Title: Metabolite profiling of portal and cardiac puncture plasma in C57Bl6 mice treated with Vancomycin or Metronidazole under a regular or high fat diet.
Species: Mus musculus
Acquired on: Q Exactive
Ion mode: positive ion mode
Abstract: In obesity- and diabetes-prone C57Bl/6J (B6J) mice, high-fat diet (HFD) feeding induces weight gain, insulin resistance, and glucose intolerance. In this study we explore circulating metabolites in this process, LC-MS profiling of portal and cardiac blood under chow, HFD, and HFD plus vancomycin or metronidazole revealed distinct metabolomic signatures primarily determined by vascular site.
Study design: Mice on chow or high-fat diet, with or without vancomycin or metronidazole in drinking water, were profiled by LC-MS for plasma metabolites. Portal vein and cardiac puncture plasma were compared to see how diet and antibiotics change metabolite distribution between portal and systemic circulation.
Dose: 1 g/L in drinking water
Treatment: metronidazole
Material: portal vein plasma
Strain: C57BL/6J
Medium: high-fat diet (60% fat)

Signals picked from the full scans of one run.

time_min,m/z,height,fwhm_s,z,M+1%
1.75,360.235,3.0e6,5,-,-
1.75,592.402,9.4e5,3,1,41
1.75,437.212,8.0e5,5,-,-
1.75,425.250,7.9e5,5,1,25
1.75,385.256,7.9e5,3,-,-
1.75,371.204,7.5e5,2,-,-
1.75,451.228,5.6e5,5,-,-
1.75,657.250,5.4e5,4,-,-
1.75,302.230,3.9e5,9,-,-
1.75,287.220,2.9e5,3,-,-
1.75,174.148,2.6e5,2,-,-
1.75,119.081,2.4e5,3,-,-
1.75,267.170,2.3e6,3,1,14
1.75,256.189,2.2e6,4,-,-
1.75,430.240,1.6e6,4,-,-
1.75,299.219,1.3e6,3,1,20
1.75,403.266,1.1e6,5,-,-
1.75,420.293,1.1e6,3,1,25
1.75,597.266,8.5e5,3,-,-
1.75,519.333,6.8e5,4,-,-
1.75,636.623,3.1e5,3,-,-
1.75,273.215,2.8e5,3,-,-
1.75,211.108,2.8e5,2,-,-
1.75,516.315,2.7e5,2,-,-
1.75,487.287,2.6e5,8,-,-
1.75,544.350,2.6e5,4,-,-
1.75,330.225,2.5e5,5,-,-
1.75,315.131,2.5e5,6,-,-
1.75,604.599,2.3e5,2,-,-
1.76,578.386,2.8e6,3,1,35
1.76,406.277,1.2e6,4,-,-
1.76,103.800,4.4e5,5,-,-
1.76,124.111,3.0e5,5,-,-
1.76,411.196,2.7e5,2,-,-
1.76,419.280,2.2e5,2,-,-
1.76,215.163,2.0e5,2,-,-
1.76,461.271,2.8e6,4,1,23
1.76,392.225,2.0e6,3,1,22
1.76,375.199,1.2e6,3,-,-
1.76,389.251,1.0e6,3,-,-
